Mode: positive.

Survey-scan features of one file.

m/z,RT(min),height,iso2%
405.201,28.00,8.5e3,-
189.018,28.03,1.2e4,-
811.439,28.03,9.0e3,-
405.209,28.06,8.5e3,-
199.029,28.13,1.3e4,-
1140.654,28.13,1.2e4,-
188.016,28.16,2.0e4,-
249.206,28.16,1.7e4,-
381.026,28.16,5.6e3,-
189.015,28.19,1.4e4,-
304.645,28.19,9.1e3,-
470.356,28.22,2.9e4,-
1118.763,28.22,8.9e3,-
382.029,28.25,2.1e4,-
405.196,28.25,1.4e4,-
611.264,28.28,6.7e3,-
308.000,28.31,1.8e4,-
188.019,28.31,1.8e4,-
405.200,28.31,1.2e4,-
1119.767,28.36,9.6e3,-
610.305,28.39,9.8e3,-
376.021,28.39,8.0e3,-
309.997,28.42,1.4e4,-
551.351,28.45,2.8e4,-
607.264,28.45,1.1e4,-
117.590,28.45,1.0e4,-
540.928,28.45,9.5e3,-
612.289,28.45,9.1e3,-
304.634,28.48,1.8e4,-
241.074,28.48,1.6e4,-
1132.736,28.48,1.5e4,-
269.809,28.48,1.1e4,-
304.646,28.48,8.7e3,-
224.185,28.51,1.4e4,-
493.116,28.51,7.1e3,-
189.018,28.54,1.0e4,-
810.954,28.54,9.7e3,-
223.464,28.54,9.6e3,-
381.035,28.65,2.8e4,-
198.185,28.65,1.1e4,-
811.878,28.65,9.6e3,-
470.356,28.68,2.5e4,-
1147.755,28.68,1.0e4,-
188.016,28.71,2.1e4,-
142.097,28.71,1.2e4,-
269.814,28.71,1.2e4,-
1102.621,28.71,8.2e3,-
726.345,28.71,7.2e3,-
224.185,28.77,1.6e4,-
143.118,28.77,1.3e4,-
359.751,28.81,1.4e4,-
241.074,28.81,1.2e4,-
117.589,28.84,1.2e4,-
269.808,28.84,1.2e4,-
304.645,28.84,9.2e3,-
381.025,28.87,1.0e4,-
611.264,28.90,5.8e3,-
382.029,28.93,2.0e4,-
539.625,28.93,1.6e4,-
1121.729,28.93,1.3e4,-
359.742,28.93,1.1e4,-
726.325,28.93,9.9e3,-
189.017,28.96,1.3e4,-
541.614,28.96,7.8e3,-
359.752,28.99,1.4e4,-
304.645,29.04,8.6e3,-
224.185,29.10,1.9e4,-
810.452,29.10,8.6e3,-
810.436,29.14,1.8e4,-
309.998,29.14,1.3e4,-
405.459,29.14,7.5e3,-
223.465,29.17,1.4e4,-
540.604,29.20,1.4e4,-
189.017,29.20,1.3e4,-
142.097,29.20,9.5e3,-
379.043,29.20,7.7e3,-
612.290,29.23,1.4e4,-
117.591,29.23,1.0e4,-
376.021,29.23,5.6e3,-
382.028,29.28,2.0e4,-
378.017,29.31,6.6e3,-
235.173,29.34,6.8e3,-
117.590,29.37,1.2e4,-
382.029,29.40,2.6e4,-
495.113,29.40,1.2e4,-
199.029,29.40,9.4e3,-
811.903,29.43,1.6e4,-
469.347,29.43,1.4e4,-
607.263,29.43,1.1e4,-
1118.763,29.43,7.7e3,-
308.000,29.51,1.5e4,-
309.997,29.51,1.2e4,-
188.019,29.54,1.8e4,-
359.745,29.54,1.2e4,-
195.087,29.54,1.1e4,-
269.814,29.54,1.0e4,-
1123.717,29.54,6.7e3,-
610.273,29.60,2.8e4,-
381.035,29.60,2.4e4,-
612.207,29.60,2.2e4,-
224.185,29.60,1.6e4,-
142.097,29.60,1.4e4,-
1102.621,29.60,1.3e4,-
391.284,29.63,7.4e3,-
189.015,29.70,1.5e4,-
249.206,29.75,1.8e4,-
224.185,29.75,1.6e4,-
377.046,29.75,8.0e3,-
493.117,29.78,1.1e4,-
381.035,29.81,2.8e4,-
269.811,29.81,1.3e4,-
223.464,29.81,7.3e3,-
199.029,29.84,1.3e4,-
189.018,29.84,1.1e4,-
641.270,29.87,1.9e4,-
241.074,29.87,1.9e4,-
379.043,29.87,7.9e3,-
382.028,29.93,1.8e4,-
1495.836,29.93,1.8e4,-
308.000,29.98,1.7e4,-
610.305,29.98,1.1e4,-
143.117,29.98,9.5e3,-
198.185,30.01,1.2e4,-
611.263,30.01,9.1e3,-
539.624,30.05,1.4e4,-
726.344,30.05,1.0e4,-
223.469,30.10,1.1e4,-
1118.764,30.10,6.7e3,-
304.646,30.14,8.1e3,-
190.013,30.14,6.4e3,-
1101.767,30.17,8.5e3,-
640.285,30.17,6.9e3,-
1123.718,30.17,6.3e3,-
541.263,30.22,7.0e3,-
241.074,30.28,1.2e4,-
188.019,30.31,1.8e4,-
309.997,30.31,1.6e4,-
235.173,30.31,6.6e3,-
143.118,30.34,1.3e4,-
189.017,30.34,1.2e4,-
195.087,30.34,1.1e4,-
834.407,30.37,1.0e4,-
611.276,30.37,6.0e3,-
810.937,30.40,1.8e4,-
811.875,30.40,9.2e3,-
559.362,30.40,8.8e3,-
188.016,30.44,2.2e4,-
469.348,30.44,1.1e4,-
1146.752,30.47,1.3e4,-
810.452,30.47,9.2e3,-
378.018,30.50,7.7e3,-
376.020,30.53,6.0e3,-
540.604,30.56,1.2e4,-
249.201,30.56,5.2e3,-
381.035,30.59,2.9e4,-
382.029,30.59,2.1e4,-
308.000,30.59,1.5e4,-
405.196,30.59,1.5e4,-
1124.601,30.59,1.3e4,-
609.234,30.59,7.8e3,-
143.117,30.62,1.3e4,-
224.012,30.62,1.0e4,-
405.200,30.62,9.3e3,-
249.206,30.67,1.5e4,-
117.590,30.67,1.3e4,-
540.939,30.70,1.5e4,-
189.015,30.70,1.4e4,-
1118.764,30.70,1.1e4,-
812.418,30.73,1.4e4,-
834.907,30.73,1.0e4,-
469.339,30.76,1.1e4,-
304.646,30.76,7.7e3,-
188.021,30.81,6.5e3,-
495.113,30.84,1.6e4,-
382.029,30.87,2.2e4,-
612.289,30.87,1.1e4,-
304.636,30.90,1.5e4,-
843.454,30.90,1.1e4,-
315.093,30.90,1.0e4,-
224.185,30.94,1.4e4,-
143.118,30.94,1.1e4,-
811.440,30.97,8.2e3,-
811.902,31.00,1.9e4,-
1104.705,31.00,1.1e4,-
607.264,31.05,1.4e4,-
199.029,31.05,8.4e3,-
381.035,31.08,2.6e4,-
540.604,31.08,1.6e4,-
188.016,31.11,2.2e4,-
540.927,31.11,1.1e4,-
559.363,31.11,1.0e4,-
304.645,31.11,9.2e3,-
143.118,31.11,8.1e3,-
1119.766,31.11,6.8e3,-
188.019,31.14,1.9e4,-
249.206,31.14,1.7e4,-
380.037,31.14,1.7e4,-
495.114,31.14,1.2e4,-
308.000,31.17,1.5e4,-
117.589,31.17,1.5e4,-
